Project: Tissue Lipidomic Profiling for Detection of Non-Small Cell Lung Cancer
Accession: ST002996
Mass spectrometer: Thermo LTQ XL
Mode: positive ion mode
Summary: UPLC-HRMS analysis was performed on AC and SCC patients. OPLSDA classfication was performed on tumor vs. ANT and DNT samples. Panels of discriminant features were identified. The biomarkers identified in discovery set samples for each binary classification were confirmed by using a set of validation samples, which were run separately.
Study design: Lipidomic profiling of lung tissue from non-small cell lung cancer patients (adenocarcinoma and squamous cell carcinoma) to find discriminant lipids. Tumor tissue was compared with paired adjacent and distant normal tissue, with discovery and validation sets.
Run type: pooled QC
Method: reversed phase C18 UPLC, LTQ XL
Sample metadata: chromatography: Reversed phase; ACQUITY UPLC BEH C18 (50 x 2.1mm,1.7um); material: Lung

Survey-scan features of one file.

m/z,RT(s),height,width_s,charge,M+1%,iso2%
197.0386,598,9.9e3,4,-,-,-
90.2918,599,5.1e4,8,-,-,-
174.1593,600,2.0e4,22,-,-,-
251.1423,600,9.9e3,6,-,-,-
796.6057,601,2.3e4,11,-,-,-
132.1010,601,1.9e4,21,-,-,-
906.6007,601,1.1e4,4,-,-,-
103.1302,602,1.8e4,15,-,-,-
124.0383,602,1.3e4,6,-,-,-
60.0629,603,3.3e4,25,-,-,-
54.0037,603,1.1e4,8,-,-,-
244.1899,604,1.7e4,11,-,-,-
198.9860,604,5.5e4,7,-,-,-
787.5646,604,3.4e4,13,-,-,-
1229.7228,604,2.1e4,6,-,-,-
786.5305,605,7.6e4,16,1,45,-
786.6920,605,2.3e4,9,-,-,-
786.7362,605,1.7e4,9,-,-,-
59.0610,605,1.2e4,10,-,-,-
786.6686,606,6.7e4,17,1,44,-
786.6815,606,6.1e4,14,1,45,-
787.5318,606,3.4e4,9,-,-,-
198.9771,606,1.9e4,10,-,-,-
54.0058,606,1.2e4,4,-,-,-
154.6653,606,1.1e4,6,-,-,-
197.1274,607,9.0e4,4,-,-,-
429.6243,607,4.2e4,8,-,-,-
966.6496,607,3.0e4,10,-,-,-
658.5370,607,2.9e4,9,-,-,-
167.0121,607,2.0e4,10,-,-,-
1142.3709,607,1.8e4,11,-,-,-
197.0451,607,1.7e4,22,-,-,-
123.0544,607,1.6e4,6,-,-,-
54.0111,607,1.6e4,6,-,-,-
54.0081,607,1.5e4,20,-,-,-
320.9911,607,1.5e4,7,-,-,-
54.0052,607,1.2e4,4,-,-,-
787.5625,608,6.0e4,8,-,-,-
786.7084,608,3.2e4,17,-,-,-
787.4999,608,2.1e4,8,-,-,-
